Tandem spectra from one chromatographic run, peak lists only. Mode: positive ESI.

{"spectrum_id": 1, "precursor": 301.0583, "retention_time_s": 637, "peak_list": {"99.055": 13, "181.150": 15, "197.134": 39, "199.146": 100, "212.196": 16, "213.162": 13, "258.058": 36, "259.072": 17, "286.044": 61, "287.056": 21}}

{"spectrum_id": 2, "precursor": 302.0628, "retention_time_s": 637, "peak_list": {"81.095": 19, "135.063": 21, "143.083": 26, "144.094": 18, "155.080": 18, "197.128": 23, "199.143": 29, "199.178": 26, "213.176": 23, "225.164": 23, "258.049": 47, "286.044": 100, "287.142": 19}}

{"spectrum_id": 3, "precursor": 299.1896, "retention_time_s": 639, "peak_list": {"69.070": 10, "70.066": 9, "142.078": 9, "145.093": 9, "155.083": 13, "167.034": 13, "171.085": 17, "183.079": 10, "185.096": 10, "196.089": 9, "197.092": 25, "197.136": 11, "199.103": 10, "199.148": 11, "211.110": 24, "213.158": 15, "223.114": 9, "225.124": 38, "238.141": 18, "239.144": 46, "240.142": 14, "258.053": 40, "259.051": 9, "267.246": 9, "271.063": 12, "281.186": 100, "282.197": 21, "286.050": 20}}

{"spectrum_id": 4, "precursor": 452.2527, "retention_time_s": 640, "peak_list": {"161.088": 4, "172.079": 5, "173.094": 6, "187.064": 5, "211.103": 5, "214.212": 4, "225.122": 8, "239.149": 4, "243.140": 6, "252.180": 5, "269.190": 4, "281.186": 20, "282.194": 10, "297.185": 5, "298.181": 6, "299.201": 100, "300.202": 33, "301.205": 5, "435.338": 5}}

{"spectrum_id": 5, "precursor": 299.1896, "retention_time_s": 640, "peak_list": {"83.078": 4, "167.039": 4, "167.085": 4, "169.116": 4, "171.081": 6, "182.123": 4, "197.095": 19, "210.109": 10, "211.105": 8, "212.114": 6, "213.133": 5, "223.108": 8, "224.117": 12, "225.127": 26, "226.125": 9, "238.133": 9, "239.146": 31, "240.154": 13, "252.149": 7, "253.188": 6, "256.149": 11, "257.159": 5, "258.052": 10, "266.167": 8, "267.167": 5, "269.197": 5, "270.201": 5, "271.061": 4, "281.188": 100, "282.189": 11, "283.196": 5, "286.060": 8}}

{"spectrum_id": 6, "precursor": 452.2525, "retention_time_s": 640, "peak_list": {"77.049": 3, "112.097": 2, "127.106": 2, "171.080": 5, "172.087": 3, "173.094": 2, "225.129": 6, "227.139": 2, "239.145": 7, "243.136": 4, "251.172": 3, "281.189": 30, "282.192": 3, "297.188": 5, "299.199": 100, "300.205": 22}}

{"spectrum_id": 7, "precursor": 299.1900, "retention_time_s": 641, "peak_list": {"69.069": 9, "155.079": 8, "161.094": 6, "171.079": 10, "177.058": 5, "183.080": 8, "193.096": 7, "195.079": 5, "196.090": 8, "197.096": 22, "198.100": 7, "199.117": 5, "211.107": 24, "212.114": 10, "213.127": 6, "214.122": 4, "223.109": 6, "225.125": 37, "226.135": 8, "237.120": 5, "238.139": 16, "239.142": 85, "240.142": 11, "242.125": 4, "252.146": 7, "257.167": 4, "266.163": 6, "267.213": 4, "279.176": 5, "281.188": 100, "281.279": 5, "282.191": 19, "282.250": 6, "283.156": 5, "286.049": 13, "297.184": 10}}

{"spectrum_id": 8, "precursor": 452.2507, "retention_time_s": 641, "peak_list": {"171.079": 2, "173.128": 4, "187.086": 2, "211.110": 3, "223.116": 2, "225.132": 3, "225.202": 2, "239.139": 5, "239.257": 2, "243.130": 4, "281.190": 22, "282.192": 10, "297.179": 4, "298.183": 2, "299.199": 100, "300.200": 25, "301.220": 2}}

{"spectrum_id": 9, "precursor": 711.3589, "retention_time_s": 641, "peak_list": {"173.934": 5, "189.091": 7, "219.061": 6, "285.194": 5, "311.161": 13, "312.165": 5, "329.173": 100, "330.173": 25, "331.173": 6, "345.165": 5, "347.184": 83, "348.189": 15, "349.185": 5, "657.330": 18, "658.326": 6, "675.346": 59, "675.440": 21, "676.352": 23, "677.356": 7, "693.362": 16, "694.374": 5}}

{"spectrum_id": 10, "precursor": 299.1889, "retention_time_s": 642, "peak_list": {"69.067": 5, "146.071": 5, "171.081": 6, "171.158": 4, "177.042": 5, "183.084": 6, "185.090": 6, "193.096": 5, "197.096": 21, "198.107": 5, "199.115": 4, "210.115": 4, "211.115": 12, "212.119": 4, "213.128": 5, "217.123": 4, "221.146": 4, "222.107": 4, "224.112": 6, "225.126": 39, "226.125": 15, "227.131": 5, "237.124": 6, "238.137": 13, "239.143": 75, "240.141": 21, "252.145": 9, "255.137": 8, "256.148": 10, "257.143": 6, "266.165": 5, "269.185": 8, "270.198": 4, "281.189": 100, "282.188": 29, "297.181": 24}}

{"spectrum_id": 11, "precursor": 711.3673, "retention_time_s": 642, "peak_list": {"257.197": 8, "273.116": 6, "301.182": 6, "311.159": 13, "329.175": 81, "330.177": 14, "330.225": 9, "347.185": 100, "348.184": 27, "350.234": 8, "367.136": 8, "369.114": 5, "658.343": 10, "673.379": 6, "675.350": 53, "676.360": 27, "677.350": 8, "693.391": 6}}

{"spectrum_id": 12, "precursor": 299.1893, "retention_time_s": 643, "peak_list": {"69.067": 6, "149.068": 6, "161.096": 7, "171.080": 8, "183.082": 9, "184.152": 6, "185.096": 8, "196.089": 9, "196.114": 7, "197.095": 24, "199.108": 10, "201.130": 8, "207.126": 7, "211.113": 24, "212.125": 8, "213.127": 9, "223.111": 13, "224.114": 8, "225.131": 37, "226.135": 13, "227.139": 18, "237.120": 12, "238.137": 15, "239.143": 87, "239.262": 6, "240.154": 7, "252.146": 9, "255.136": 11, "256.144": 11, "266.163": 13, "269.184": 9, "270.194": 9, "279.169": 6, "281.190": 100, "282.196": 26, "297.181": 25}}

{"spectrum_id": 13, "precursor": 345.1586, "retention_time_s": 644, "peak_list": {"159.079": 11, "171.079": 11, "175.078": 9, "185.094": 10, "187.077": 25, "197.093": 11, "199.111": 17, "201.089": 19, "201.124": 15, "209.096": 9, "213.128": 21, "215.103": 14, "223.113": 17, "225.089": 18, "225.119": 12, "227.110": 9, "229.121": 9, "239.137": 28, "241.119": 20, "243.101": 14, "253.122": 17, "255.173": 62, "265.159": 34, "267.134": 21, "268.139": 9, "281.155": 24, "283.168": 50, "284.163": 14, "285.137": 9, "299.165": 9, "309.146": 11, "311.160": 15, "327.158": 38, "328.160": 10, "329.173": 100, "330.176": 12}}

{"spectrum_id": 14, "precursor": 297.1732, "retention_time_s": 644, "peak_list": {"69.068": 9, "95.040": 7, "109.098": 6, "171.087": 18, "173.100": 6, "183.091": 8, "185.097": 18, "195.121": 9, "197.099": 9, "199.110": 24, "200.113": 10, "209.129": 6, "211.106": 15, "212.125": 9, "213.125": 37, "214.129": 7, "223.116": 7, "225.126": 21, "226.131": 7, "227.143": 24, "229.118": 7, "237.121": 14, "238.129": 22, "239.144": 34, "240.153": 11, "252.160": 7, "254.131": 20, "255.140": 47, "256.142": 10, "263.179": 7, "266.168": 7, "269.190": 65, "270.198": 18, "279.171": 14, "279.208": 8, "281.186": 100}}

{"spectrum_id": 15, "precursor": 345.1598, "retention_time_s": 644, "peak_list": {"69.069": 6, "171.080": 6, "175.071": 8, "185.102": 7, "187.076": 9, "187.109": 6, "197.046": 13, "197.097": 6, "199.109": 15, "201.086": 9, "201.125": 10, "211.109": 8, "213.086": 6, "213.129": 16, "225.090": 11, "225.125": 7, "227.103": 8, "229.119": 8, "239.140": 15, "241.121": 14, "253.118": 13, "255.172": 37, "259.133": 6, "265.154": 24, "266.160": 7, "267.148": 7, "281.155": 13, "283.167": 27, "284.171": 9, "285.180": 10, "309.142": 6, "311.163": 9, "327.159": 16, "328.156": 6, "329.173": 100, "345.165": 19}}

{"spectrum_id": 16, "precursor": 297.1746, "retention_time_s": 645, "peak_list": {"119.044": 10, "159.082": 9, "166.069": 10, "171.084": 12, "179.089": 9, "181.098": 22, "183.078": 10, "185.094": 28, "197.092": 23, "199.117": 14, "201.131": 13, "209.090": 10, "211.112": 38, "212.124": 16, "213.131": 59, "214.128": 9, "223.111": 12, "224.119": 10, "225.125": 43, "225.271": 9, "227.141": 67, "228.146": 12, "235.121": 11, "237.131": 25, "238.139": 19, "239.140": 35, "254.124": 42, "255.138": 86, "256.142": 33, "266.171": 16, "268.164": 14, "269.191": 100, "270.194": 27, "279.185": 13, "281.186": 83, "295.144": 9}}

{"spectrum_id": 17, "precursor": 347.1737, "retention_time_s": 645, "peak_list": {"69.069": 8, "85.063": 4, "159.080": 5, "171.080": 4, "175.077": 5, "177.054": 6, "187.078": 5, "187.106": 4, "197.044": 30, "198.047": 3, "199.108": 5, "201.094": 10, "201.125": 11, "213.129": 5, "215.110": 7, "227.107": 3, "229.119": 7, "239.140": 3, "241.121": 6, "253.122": 4, "255.173": 11, "256.175": 5, "257.185": 6, "259.135": 5, "265.157": 7, "281.153": 6, "283.165": 10, "284.168": 4, "285.185": 6, "309.146": 4, "311.155": 7, "327.160": 4, "328.153": 4, "329.175": 100, "330.173": 16, "345.170": 6}}

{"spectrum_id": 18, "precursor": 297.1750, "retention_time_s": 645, "peak_list": {"69.069": 13, "135.074": 12, "143.095": 9, "144.051": 9, "155.125": 10, "171.078": 27, "183.084": 11, "185.095": 27, "187.073": 11, "187.103": 12, "196.092": 8, "197.107": 17, "198.102": 16, "199.108": 21, "201.122": 22, "209.136": 15, "212.116": 18, "213.125": 43, "214.146": 12, "214.237": 9, "223.106": 9, "225.128": 30, "227.144": 54, "228.165": 9, "237.129": 46, "239.096": 10, "239.145": 37, "240.147": 13, "241.126": 13, "254.127": 30, "255.137": 100, "256.141": 24, "269.187": 93, "270.197": 21, "279.173": 32, "281.189": 36}}

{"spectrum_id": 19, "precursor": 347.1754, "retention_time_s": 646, "peak_list": {"69.069": 4, "159.079": 4, "175.074": 6, "177.053": 10, "182.020": 5, "187.075": 4, "187.107": 4, "197.044": 63, "198.045": 9, "201.091": 4, "201.123": 10, "203.070": 4, "213.130": 4, "215.104": 5, "215.144": 4, "227.108": 7, "229.123": 6, "239.138": 5, "241.123": 11, "242.124": 5, "243.121": 5, "253.126": 4, "255.170": 7, "257.193": 5, "259.136": 4, "265.152": 4, "283.167": 6, "284.171": 8, "285.183": 9, "299.163": 4, "311.164": 13, "327.164": 4, "329.174": 100, "330.180": 18, "331.189": 5, "347.180": 20}}

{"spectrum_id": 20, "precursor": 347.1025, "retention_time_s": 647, "peak_list": {"69.070": 5, "109.099": 5, "145.027": 8, "164.013": 6, "172.086": 4, "175.071": 7, "177.056": 24, "182.020": 12, "187.072": 5, "187.106": 6, "197.045": 100, "198.047": 7, "199.074": 4, "199.108": 5, "201.090": 12, "201.127": 9, "211.110": 4, "213.092": 5, "213.119": 5, "225.108": 4, "227.106": 4, "241.124": 10, "253.120": 4, "255.164": 5, "256.178": 5, "257.190": 7, "259.136": 6, "265.155": 7, "283.163": 8, "285.186": 7, "311.167": 6, "327.158": 4, "329.172": 79, "330.180": 13, "331.178": 5, "347.107": 12}}

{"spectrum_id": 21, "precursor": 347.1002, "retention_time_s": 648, "peak_list": {"145.029": 6, "159.076": 4, "173.099": 4, "174.086": 6, "175.074": 6, "177.051": 20, "182.017": 5, "186.125": 4, "187.081": 5, "197.044": 100, "198.046": 12, "201.090": 7, "211.096": 3, "213.091": 4, "243.100": 4, "255.223": 4, "257.187": 6, "283.163": 5, "285.180": 5, "311.160": 7, "327.154": 5, "329.172": 60, "330.175": 17}}

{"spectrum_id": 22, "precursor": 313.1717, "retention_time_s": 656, "peak_list": {"254.057": 42, "255.061": 3, "282.051": 100, "283.057": 5, "285.039": 2, "299.054": 2, "300.062": 53, "301.064": 3}}

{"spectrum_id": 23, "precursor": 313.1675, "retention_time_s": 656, "peak_list": {"254.056": 44, "255.061": 2, "282.051": 100, "283.053": 6, "295.165": 2, "299.053": 3, "300.062": 54, "301.066": 3}}

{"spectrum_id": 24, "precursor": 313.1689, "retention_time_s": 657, "peak_list": {"136.016": 2, "226.063": 3, "254.056": 45, "255.064": 2, "282.052": 100, "283.055": 6, "285.048": 2, "299.058": 4, "300.063": 53, "301.067": 4}}

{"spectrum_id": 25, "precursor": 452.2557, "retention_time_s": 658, "peak_list": {"69.068": 6, "81.069": 7, "95.104": 6, "109.101": 5, "171.081": 22, "173.093": 16, "187.108": 5, "201.118": 5, "211.110": 8, "213.121": 22, "214.128": 5, "215.136": 6, "225.129": 56, "226.132": 13, "239.142": 22, "240.134": 10, "243.138": 20, "244.152": 7, "252.162": 6, "269.208": 7, "281.188": 100, "282.194": 29, "283.192": 5, "291.122": 6, "299.201": 90, "300.202": 19, "301.205": 6}}

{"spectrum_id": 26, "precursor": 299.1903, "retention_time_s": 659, "peak_list": {"69.069": 8, "121.100": 5, "143.088": 5, "171.079": 15, "183.078": 9, "183.122": 5, "189.108": 5, "193.109": 9, "196.082": 5, "197.096": 18, "198.099": 8, "211.108": 16, "212.114": 7, "223.111": 8, "224.149": 7, "225.126": 51, "226.136": 9, "227.141": 7, "228.199": 5, "229.143": 6, "238.138": 11, "239.141": 66, "240.150": 12, "243.140": 8, "244.151": 6, "252.159": 9, "254.181": 5, "256.147": 7, "257.154": 8, "281.188": 100, "282.192": 27}}

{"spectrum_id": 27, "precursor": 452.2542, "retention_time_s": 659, "peak_list": {"69.067": 3, "93.066": 3, "107.087": 4, "109.098": 8, "171.083": 11, "173.100": 8, "187.094": 3, "189.087": 4, "191.113": 5, "197.097": 5, "199.113": 9, "210.128": 2, "211.113": 10, "212.110": 3, "213.124": 6, "214.132": 2, "225.128": 39, "226.134": 11, "227.144": 3, "229.151": 2, "239.140": 19, "243.137": 13, "244.142": 3, "252.155": 3, "253.156": 3, "263.175": 4, "269.193": 2, "281.189": 100, "281.326": 4, "282.196": 18, "283.193": 11, "283.232": 4, "291.121": 8, "299.200": 91, "300.204": 25, "301.204": 3}}

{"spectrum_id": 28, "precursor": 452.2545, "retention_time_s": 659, "peak_list": {"95.084": 3, "109.101": 6, "161.096": 2, "171.081": 13, "172.084": 3, "173.094": 15, "185.103": 3, "189.088": 4, "191.102": 5, "197.095": 4, "199.112": 8, "211.113": 6, "212.116": 3, "213.126": 6, "214.132": 2, "225.127": 35, "226.132": 4, "227.142": 4, "239.141": 13, "240.144": 4, "241.158": 4, "243.140": 14, "244.145": 3, "257.145": 2, "263.169": 3, "266.157": 3, "281.189": 98, "282.192": 20, "283.201": 4, "291.116": 5, "292.129": 2, "299.200": 100, "300.204": 27, "301.208": 4}}

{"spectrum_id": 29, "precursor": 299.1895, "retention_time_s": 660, "peak_list": {"69.069": 5, "143.084": 3, "171.079": 7, "183.080": 5, "183.111": 3, "184.092": 3, "185.091": 4, "193.102": 3, "195.080": 3, "196.087": 5, "197.096": 28, "198.105": 4, "199.112": 6, "210.104": 9, "211.110": 16, "212.118": 7, "213.123": 7, "214.130": 4, "221.130": 3, "223.110": 7, "224.125": 4, "225.126": 47, "226.132": 12, "227.133": 5, "237.134": 3, "238.135": 13, "239.142": 84, "240.145": 16, "252.152": 4, "253.154": 6, "256.145": 5, "257.155": 3, "266.173": 9, "267.168": 3, "281.189": 100, "282.190": 28}}

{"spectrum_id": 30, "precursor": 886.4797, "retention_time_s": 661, "peak_list": {"281.185": 10, "281.227": 7, "299.200": 87, "300.201": 17, "301.209": 4, "361.245": 4, "452.263": 100, "453.269": 33, "454.278": 8, "614.387": 4}}

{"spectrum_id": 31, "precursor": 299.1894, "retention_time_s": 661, "peak_list": {"69.069": 6, "155.087": 3, "171.081": 9, "172.084": 3, "183.081": 7, "184.085": 4, "185.096": 3, "193.102": 4, "195.116": 3, "196.089": 7, "197.095": 22, "198.102": 6, "199.106": 3, "207.121": 4, "210.100": 8, "211.114": 14, "212.115": 5, "213.130": 5, "221.128": 3, "223.109": 5, "224.117": 3, "225.125": 51, "226.134": 8, "227.138": 5, "237.119": 4, "238.133": 13, "239.143": 79, "240.143": 17, "252.154": 8, "253.181": 5, "256.146": 4, "257.152": 4, "266.161": 8, "281.189": 100, "282.193": 20, "283.199": 4}}

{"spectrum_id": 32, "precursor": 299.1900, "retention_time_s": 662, "peak_list": {"69.068": 9, "171.079": 6, "173.096": 4, "183.083": 6, "183.116": 5, "184.083": 3, "185.097": 6, "195.079": 5, "196.089": 4, "197.097": 24, "198.101": 4, "199.117": 5, "207.121": 5, "209.097": 6, "210.107": 6, "211.110": 27, "212.121": 8, "213.128": 4, "221.132": 3, "223.113": 8, "224.119": 5, "225.126": 49, "226.132": 11, "238.137": 12, "239.143": 92, "240.148": 13, "243.132": 5, "252.151": 9, "253.152": 5, "256.144": 5, "257.153": 7, "266.165": 9, "271.209": 4, "281.190": 100, "282.195": 20, "283.192": 3}}

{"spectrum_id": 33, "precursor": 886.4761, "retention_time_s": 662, "peak_list": {"281.187": 3, "299.202": 74, "300.203": 16, "301.214": 4, "361.160": 8, "417.226": 9, "418.231": 7, "452.264": 100, "452.447": 4, "453.264": 25, "453.387": 4, "454.260": 4}}

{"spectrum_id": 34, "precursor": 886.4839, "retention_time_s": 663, "peak_list": {"229.147": 5, "281.196": 10, "299.201": 88, "300.204": 15, "417.221": 7, "452.263": 100, "452.456": 4, "453.264": 27, "454.261": 6}}

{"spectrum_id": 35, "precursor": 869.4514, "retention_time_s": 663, "peak_list": {"225.126": 8, "243.147": 5, "281.182": 11, "299.202": 100, "300.203": 27, "485.268": 4, "597.383": 5}}

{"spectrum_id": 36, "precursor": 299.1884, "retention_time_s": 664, "peak_list": {"69.072": 6, "169.094": 4, "171.081": 10, "173.092": 3, "183.081": 9, "185.103": 3, "187.102": 3, "195.080": 3, "196.086": 5, "197.096": 22, "198.104": 5, "198.138": 5, "199.121": 3, "207.111": 7, "209.094": 3, "210.104": 8, "211.112": 30, "212.121": 4, "213.130": 4, "221.138": 5, "223.112": 4, "224.136": 4, "225.127": 56, "226.128": 11, "237.127": 3, "238.134": 14, "239.143": 88, "240.144": 15, "243.131": 5, "252.149": 5, "253.166": 4, "256.153": 7, "257.150": 5, "266.170": 6, "281.189": 100, "282.189": 15}}

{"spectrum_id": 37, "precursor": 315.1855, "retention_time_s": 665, "peak_list": {"119.049": 2, "136.016": 3, "159.082": 3, "171.080": 3, "199.108": 2, "226.075": 2, "254.056": 43, "255.059": 6, "270.048": 4, "271.059": 4, "282.052": 100, "283.057": 15, "285.046": 3, "299.052": 5, "300.062": 54, "301.068": 9, "302.069": 2}}

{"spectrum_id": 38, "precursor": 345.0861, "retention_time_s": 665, "peak_list": {"191.063": 6, "201.125": 8, "253.086": 8, "257.183": 8, "259.098": 5, "271.095": 12, "284.065": 39, "284.145": 8, "285.078": 10, "300.065": 6, "312.059": 96, "313.068": 13, "315.051": 7, "329.173": 12, "329.209": 9, "330.072": 100, "331.073": 14}}

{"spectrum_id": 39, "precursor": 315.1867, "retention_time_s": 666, "peak_list": {"136.016": 4, "143.083": 3, "229.121": 3, "254.056": 43, "255.061": 8, "271.065": 3, "282.052": 100, "283.057": 14, "284.057": 3, "285.041": 3, "299.056": 2, "300.062": 49, "301.067": 7}}

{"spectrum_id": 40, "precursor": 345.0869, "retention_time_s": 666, "peak_list": {"151.047": 3, "201.122": 2, "212.079": 3, "229.075": 2, "243.089": 4, "243.140": 2, "257.179": 3, "267.165": 2, "271.815": 2, "284.067": 38, "285.074": 7, "300.061": 6, "302.060": 2, "312.062": 95, "313.069": 19, "314.056": 5, "315.047": 4, "316.056": 3, "329.067": 6, "329.183": 6, "330.075": 100, "330.182": 5, "331.075": 22, "332.073": 3}}

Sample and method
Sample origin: Eremophila glabra
Acquired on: micrOTOF-Q II
Study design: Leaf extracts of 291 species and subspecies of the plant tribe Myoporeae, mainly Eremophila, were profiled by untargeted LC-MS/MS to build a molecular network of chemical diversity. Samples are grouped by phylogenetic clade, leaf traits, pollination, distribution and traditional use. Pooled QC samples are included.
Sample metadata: phylogenetic clade: h14; setting: eremean; material: leaf extract
Study: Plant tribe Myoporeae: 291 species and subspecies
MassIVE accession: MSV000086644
